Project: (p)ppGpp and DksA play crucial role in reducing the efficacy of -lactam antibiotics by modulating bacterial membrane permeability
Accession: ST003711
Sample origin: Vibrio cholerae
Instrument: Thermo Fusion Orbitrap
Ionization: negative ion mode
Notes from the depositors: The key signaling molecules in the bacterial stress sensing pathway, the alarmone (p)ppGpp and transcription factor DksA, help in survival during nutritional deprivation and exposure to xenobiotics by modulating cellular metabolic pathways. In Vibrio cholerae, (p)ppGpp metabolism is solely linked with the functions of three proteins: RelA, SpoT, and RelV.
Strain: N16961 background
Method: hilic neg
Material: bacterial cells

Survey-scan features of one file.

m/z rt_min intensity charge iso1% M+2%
488.0207 4.99 8.5e3 - - -
523.8850 4.99 7.7e3 - - -
545.8508 4.99 7.5e3 - - -
412.0912 5.02 3.1e4 - - -
615.7893 5.02 2.1e4 - - -
691.7187 5.02 1.8e4 - - -
581.8091 5.02 1.4e4 - - -
693.7156 5.02 1.2e4 - - -
675.7448 5.02 1.2e4 - - -
525.8822 5.02 1.1e4 - - -
673.7471 5.02 1.1e4 - - -
613.7917 5.02 1.0e4 - - -
765.6514 5.02 1.0e4 - - -
687.7243 5.02 9.7e3 - - -
243.0278 5.02 9.1e3 - - -
376.0199 5.02 9.1e3 - - -
823.6101 5.02 8.4e3 - - -
207.0510 5.02 7.5e3 - - -
453.9468 5.02 6.4e3 - - -
821.6125 5.02 6.0e3 - - -
837.5862 5.02 5.8e3 - - -
185.0455 5.02 5.0e3 - - -
184.8315 5.05 3.1e4 - - -
201.1245 5.05 2.0e4 - - -
414.0879 5.05 1.5e4 - - -
167.8366 5.05 1.3e4 - - -
163.0400 5.05 1.2e4 - - -
169.8336 5.05 1.1e4 - - -
173.0567 5.05 9.4e3 - - -
159.0661 5.05 7.1e3 - - -
214.9600 5.05 6.0e3 - - -
392.1830 5.05 5.3e3 - - -
256.7672 5.08 5.2e4 - - -
243.0624 5.08 4.3e4 - - -
302.0663 5.08 3.8e4 - - -
408.6269 5.08 3.7e4 - - -
318.7202 5.08 3.6e4 - - -
135.0311 5.08 2.9e4 - - -
513.1495 5.08 2.6e4 - - -
242.7903 5.08 2.1e4 - - -
410.6242 5.08 2.0e4 - - -
164.8379 5.08 1.6e4 - - -
274.1411 5.08 1.3e4 - - -
320.7174 5.08 1.3e4 - - -
130.8890 5.08 1.1e4 - - -
186.8285 5.08 1.1e4 - - -
560.4866 5.08 1.1e4 - - -
388.6582 5.08 1.1e4 - - -
338.6889 5.08 1.0e4 - - -
478.5649 5.08 1.0e4 - - -
300.7491 5.08 9.8e3 - - -
694.3755 5.08 9.7e3 - - -
146.8666 5.08 8.7e3 - - -
155.0097 5.08 8.6e3 - - -
618.4454 5.08 8.6e3 - - -
154.0369 5.08 6.9e3 - - -
294.7320 5.08 6.4e3 - - -
157.8625 5.08 5.9e3 - - -
316.7230 5.11 4.9e4 - - -
330.6999 5.11 4.6e4 - - -
260.7615 5.11 4.4e4 - - -
482.5595 5.11 4.0e4 - - -
182.8345 5.11 3.5e4 - - -
406.6296 5.11 3.2e4 - - -
314.7259 5.11 2.5e4 - - -
484.5568 5.11 2.5e4 - - -
556.4921 5.11 2.3e4 - - -
466.5851 5.11 1.9e4 - - -
558.4895 5.11 1.8e4 - - -
464.5874 5.11 1.7e4 - - -
404.6324 5.11 1.6e4 - - -
690.3806 5.11 1.5e4 - - -
616.4479 5.11 1.3e4 - - -
468.5824 5.11 1.3e4 - - -
692.3778 5.11 1.2e4 - - -
628.4274 5.11 1.2e4 - - -
394.6500 5.11 1.0e4 - - -
96.9220 5.11 1.0e4 - - -
544.5129 5.11 9.5e3 - - -
676.4044 5.11 8.4e3 - - -
672.4104 5.11 8.1e3 - - -
177.8447 5.11 7.5e3 - - -
302.7462 5.11 7.2e3 - - -
780.2874 5.11 7.0e3 - - -
670.4130 5.11 6.8e3 - - -
298.7520 5.11 6.2e3 - - -
522.5473 5.11 6.0e3 - - -
968.1404 5.11 5.8e3 - - -
261.8134 5.11 5.0e3 - - -
119.9468 5.14 2.7e4 - - -
540.5178 5.14 2.0e4 - - -
390.6553 5.14 1.8e4 - - -
706.3548 5.14 1.7e4 - - -
240.7933 5.14 1.7e4 - - -
554.4949 5.14 1.6e4 - - -
614.4507 5.14 1.5e4 - - -
630.4249 5.14 1.5e4 - - -
538.5207 5.14 1.5e4 - - -
244.7875 5.14 1.5e4 - - -
704.3575 5.14 1.4e4 - - -
632.4219 5.14 1.3e4 - - -
708.3520 5.14 1.2e4 - - -
219.8455 5.14 1.2e4 - - -
262.7590 5.14 1.1e4 - - -
986.1113 5.14 1.1e4 - - -
486.5542 5.14 1.0e4 - - -
168.8575 5.14 9.6e3 - - -
972.1346 5.14 8.9e3 - - -
764.3141 5.14 8.6e3 - - -
253.8269 5.14 7.6e3 - - -
674.4069 5.14 7.5e3 - - -
984.1144 5.14 7.5e3 - - -
266.7961 5.14 7.4e3 - - -
221.8425 5.14 7.0e3 - - -
325.1155 5.14 6.9e3 - - -
974.1317 5.14 6.9e3 - - -
600.4742 5.14 6.7e3 - - -
256.8222 5.14 6.7e3 - - -
300.8693 5.14 6.4e3 - - -
154.8686 5.14 6.2e3 - - -
174.8395 5.14 6.2e3 - - -
762.3166 5.14 5.9e3 - - -
552.4977 5.14 5.7e3 - - -
297.8693 5.14 5.6e3 - - -
782.2846 5.14 5.0e3 - - -
164.8393 5.17 5.7e4 - - -
220.9711 5.17 5.2e4 - - -
259.8163 5.17 3.8e4 - - -
155.8655 5.17 3.8e4 - - -
112.8959 5.17 3.2e4 - - -
336.6916 5.17 3.0e4 - - -
480.5622 5.17 2.8e4 - - -
222.9681 5.17 2.4e4 - - -
166.8349 5.17 2.4e4 - - -
392.6527 5.17 1.9e4 - - -
158.8466 5.17 1.5e4 - - -
688.3834 5.17 1.5e4 - - -
166.8366 5.17 1.4e4 - - -
155.9110 5.17 1.3e4 - - -
988.1086 5.17 1.3e4 - - -
542.5152 5.17 1.3e4 - - -
208.9347 5.17 1.2e4 - - -
686.3869 5.17 1.0e4 - - -
612.4537 5.17 1.0e4 - - -
990.1062 5.17 9.4e3 - - -
159.8450 5.17 9.4e3 - - -
702.3603 5.17 9.3e3 - - -
258.8191 5.17 8.8e3 - - -
172.8424 5.17 8.5e3 - - -
526.5408 5.17 8.4e3 - - -
766.3111 5.17 8.0e3 - - -
634.4194 5.17 8.0e3 - - -
146.9658 5.17 7.9e3 - - -
128.8920 5.17 7.8e3 - - -
173.0043 5.17 7.7e3 - - -
598.4771 5.17 7.6e3 - - -
210.9315 5.17 7.3e3 - - -
188.9717 5.17 6.8e3 - - -
168.8320 5.17 6.6e3 - - -
420.2506 5.17 6.6e3 - - -
156.8657 5.17 6.5e3 - - -
992.1028 5.17 6.4e3 - - -
135.9023 5.17 6.4e3 - - -
524.5443 5.17 6.2e3 - - -
299.8663 5.17 6.1e3 - - -
710.3489 5.17 5.7e3 - - -
187.8610 5.17 5.6e3 - - -
110.8999 5.20 1.8e4 - - -
160.8436 5.20 1.3e4 - - -
261.8926 5.20 1.3e4 - - -
298.1774 5.20 1.2e4 - - -
263.8896 5.20 1.2e4 - - -
213.8798 5.20 9.3e3 - - -
166.8605 5.20 8.3e3 - - -
202.9604 5.20 8.1e3 - - -
125.9000 5.20 6.0e3 - - -
127.0763 5.20 5.4e3 - - -
135.9208 5.23 3.2e4 - - -
227.1402 5.23 2.3e4 - - -
106.0409 5.23 1.5e4 - - -
244.1304 5.23 1.2e4 - - -
143.9155 5.23 1.0e4 - - -
170.9111 5.23 7.3e3 - - -
292.8378 5.23 6.7e3 - - -
156.0665 5.23 6.1e3 - - -
179.8418 5.23 6.0e3 - - -
386.6664 5.23 5.8e3 - - -
296.7598 5.23 5.7e3 - - -
104.9537 5.23 5.3e3 - - -
374.6871 5.23 5.3e3 - - -
200.0565 5.26 3.8e4 - - -
258.1461 5.26 2.7e4 - - -
221.9764 5.26 2.5e4 - - -
246.0209 5.26 1.8e4 - - -
232.0052 5.26 1.1e4 - - -
121.9439 5.26 1.1e4 - - -
311.0998 5.26 1.0e4 - - -
223.9737 5.26 8.5e3 - - -
230.0470 5.26 6.4e3 - - -
144.0664 5.26 5.9e3 - - -
418.3258 5.26 5.4e3 - - -
227.9368 5.29 1.4e4 - - -
228.9078 5.29 1.3e4 - - -
209.0667 5.29 1.1e4 - - -
206.0024 5.29 1.1e4 - - -
452.7031 5.29 8.5e3 - - -
192.9489 5.29 7.8e3 - - -
218.9598 5.29 6.7e3 - - -
178.9429 5.29 6.7e3 - - -
217.9709 5.29 6.0e3 - - -
526.6356 5.29 5.8e3 - - -
100.0402 5.29 5.7e3 - - -
454.7007 5.29 5.4e3 - - -
528.6328 5.29 5.1e3 - - -
91.0035 5.31 2.8e4 - - -
302.8406 5.31 1.2e4 - - -
140.9860 5.31 9.9e3 - - -
166.8331 5.31 9.0e3 - - -
238.9366 5.31 7.5e3 - - -
338.8172 5.31 6.5e3 - - -
286.8666 5.31 6.2e3 - - -
376.7731 5.31 5.9e3 - - -
272.0626 5.31 5.3e3 - - -
340.8144 5.31 4.9e3 - - -
169.0869 5.31 4.8e3 - - -
392.9086 5.34 4.6e4 - - -
99.0086 5.34 4.1e4 - - -
394.9057 5.34 3.0e4 - - -
343.0204 5.34 3.0e4 - - -
190.9519 5.34 1.8e4 - - -
401.0260 5.34 1.7e4 - - -
616.7034 5.34 1.5e4 - - -
376.9347 5.34 1.4e4 - - -
329.0047 5.34 1.2e4 - - -
600.7300 5.34 9.8e3 - - -
528.7943 5.34 9.2e3 - - -
327.0464 5.34 8.5e3 - - -
345.9950 5.34 8.3e3 - - -
692.6336 5.34 8.3e3 - - -
490.8858 5.34 8.0e3 - - -
678.9124 5.34 7.6e3 - - -
304.9992 5.34 7.1e3 - - -
676.6595 5.34 6.3e3 - - -
857.4807 5.34 5.8e3 - - -
151.0400 5.34 5.4e3 - - -
468.8384 5.37 3.3e4 - - -
466.8410 5.37 2.7e4 - - -
542.7710 5.37 2.6e4 - - -
303.0020 5.37 2.4e4 - - -
529.0498 5.37 2.2e4 - - -
540.7740 5.37 2.0e4 - - -
470.8355 5.37 1.9e4 - - -
526.7969 5.37 1.5e4 - - -
450.8672 5.37 1.3e4 - - -
544.7686 5.37 1.3e4 - - -
452.8643 5.37 1.1e4 - - -
618.7008 5.37 1.1e4 - - -
524.7999 5.37 1.1e4 - - -
690.6366 5.37 7.6e3 - - -
750.5920 5.37 6.7e3 - - -
378.7704 5.37 6.7e3 - - -
602.7269 5.37 6.6e3 - - -
614.7062 5.37 6.1e3 - - -
196.8114 5.37 5.6e3 - - -
244.0677 5.40 1.3e4 - - -
219.8554 5.40 8.1e3 - - -
309.8594 5.40 7.0e3 - - -
221.8525 5.40 7.0e3 - - -
174.0125 5.40 5.4e3 - - -
187.1088 5.43 1.3e4 - - -
290.8405 5.43 9.8e3 - - -
977.4967 5.43 8.3e3 - - -
402.1175 5.43 8.1e3 - - -
298.7570 5.43 7.1e3 - - -
331.1625 5.43 5.9e3 - - -
237.0915 5.46 2.1e4 - - -
477.1729 5.46 2.0e4 - - -
500.6578 5.46 1.6e4 2 56 -
686.1419 5.46 1.5e4 - - -
219.9785 5.46 7.4e3 - - -
191.0561 5.46 6.5e3 - - -
216.9078 5.46 6.3e3 - - -
324.9138 5.46 5.7e3 - - -
345.1863 5.46 5.0e3 - - -
316.8825 5.46 4.8e3 - - -
146.0821 5.49 3.5e4 - - -
244.0828 5.49 3.4e4 - - -
326.1097 5.49 2.0e4 - - -
190.0042 5.49 2.0e4 - - -
314.8851 5.49 9.7e3 - - -
198.0748 5.49 7.9e3 - - -
390.6613 5.49 6.7e3 - - -
362.8982 5.49 5.1e3 - - -
244.0231 5.49 4.9e3 - - -
161.0454 5.52 4.0e4 - - -
242.0519 5.52 3.7e4 - - -
113.0242 5.52 3.5e4 - - -
924.4866 5.52 3.5e4 2 128 -
214.0488 5.52 2.5e4 - - -
922.9999 5.52 2.5e4 2 115 -
216.0514 5.52 2.0e4 - - -
888.9691 5.52 1.2e4 2 96 -
977.9981 5.52 1.1e4 - - -
499.6500 5.52 1.1e4 - - -
240.9524 5.52 1.0e4 - - -
509.6630 5.52 9.4e3 - - -
974.5133 5.52 8.6e3 2 124 -
153.0668 5.52 8.5e3 - - -
356.7416 5.52 7.5e3 - - -
261.9789 5.52 6.3e3 - - -
978.4994 5.52 5.9e3 - - -
288.9655 5.52 5.8e3 - - -
238.0253 5.52 5.7e3 - - -
253.9993 5.55 3.6e4 - - -
143.0349 5.55 3.1e4 - - -
239.0773 5.55 2.8e4 - - -
223.0015 5.55 2.4e4 - - -
278.0438 5.55 2.3e4 - - -
200.0564 5.55 2.2e4 - - -
225.0617 5.55 1.9e4 - - -
360.1301 5.55 1.4e4 - - -
187.0098 5.55 1.1e4 - - -
255.9964 5.55 1.1e4 - - -
282.8089 5.55 1.0e4 - - -
280.8117 5.55 9.1e3 - - -
327.9319 5.55 8.8e3 - - -
258.9782 5.55 8.6e3 - - -
329.9291 5.55 8.5e3 - - -
359.1197 5.55 8.0e3 - - -
967.0182 5.55 7.7e3 - - -
403.8620 5.55 7.3e3 - - -
213.1245 5.55 7.2e3 - - -
401.8645 5.55 5.0e3 - - -
164.0352 5.55 5.0e3 - - -
202.9874 5.58 5.3e4 - - -
296.9341 5.58 2.1e4 - - -
145.0505 5.58 2.0e4 - - -
370.8668 5.58 1.1e4 - - -
168.9141 5.58 8.8e3 - - -
155.0097 5.58 7.1e3 - - -
508.6550 5.58 6.4e3 - - -
125.0355 5.58 6.3e3 - - -
344.1829 5.61 2.5e4 - - -
212.0332 5.61 1.7e4 - - -
203.1037 5.61 1.4e4 - - -
163.0399 5.61 1.2e4 - - -
416.9531 5.61 1.1e4 - - -
440.9973 5.61 8.2e3 - - -
204.0336 5.61 7.9e3 - - -
492.8830 5.61 7.8e3 - - -
490.8857 5.61 7.7e3 - - -
213.0172 5.61 6.7e3 - - -
127.0148 5.61 6.1e3 - - -
230.9235 5.61 5.6e3 - - -
306.8535 5.61 5.6e3 - - -
380.2250 5.61 5.1e3 - - -
279.0391 5.64 5.5e4 - - -
201.0255 5.64 4.6e4 - - -
320.9732 5.64 3.1e4 - - -
392.9086 5.64 3.0e4 - - -
394.9056 5.64 2.6e4 - - -
343.0204 5.64 2.4e4 - - -
468.8381 5.64 2.1e4 - - -
542.7710 5.64 1.7e4 - - -
303.0020 5.64 1.7e4 - - -
281.0362 5.64 1.6e4 - - -
470.8353 5.64 1.3e4 - - -
452.8643 5.64 1.2e4 - - -
378.9316 5.64 1.1e4 - - -
327.0465 5.64 1.1e4 - - -
136.8630 5.64 8.8e3 - - -
187.9886 5.64 6.5e3 - - -
220.9960 5.64 6.1e3 - - -
256.1556 5.64 5.7e3 - - -
386.6664 5.64 5.1e3 - - -
201.8020 5.67 3.2e4 - - -
193.8156 5.67 1.8e4 - - -
299.0111 5.67 7.7e3 - - -
375.2486 5.67 7.4e3 - - -
194.9556 5.67 6.7e3 - - -
690.6363 5.67 5.2e3 - - -
232.9755 5.70 2.6e4 - - -
143.9784 5.70 1.2e4 - - -
224.1657 5.70 8.7e3 - - -
274.0682 5.70 8.4e3 - - -
304.8566 5.70 8.2e3 - - -
203.0231 5.70 7.5e3 - - -
372.6897 5.70 7.3e3 - - -
150.9802 5.70 6.5e3 - - -
134.9444 5.70 5.9e3 - - -
231.9786 5.70 5.2e3 - - -
188.9362 5.73 4.0e4 - - -
142.0201 5.73 2.1e4 - - -
212.9808 5.73 1.9e4 - - -
172.9622 5.73 1.6e4 - - -
236.9714 5.73 1.5e4 - - -
312.7338 5.73 1.0e4 - - -
300.8248 5.73 9.3e3 - - -
370.8515 5.73 7.4e3 - - -
324.8694 5.73 6.8e3 - - -
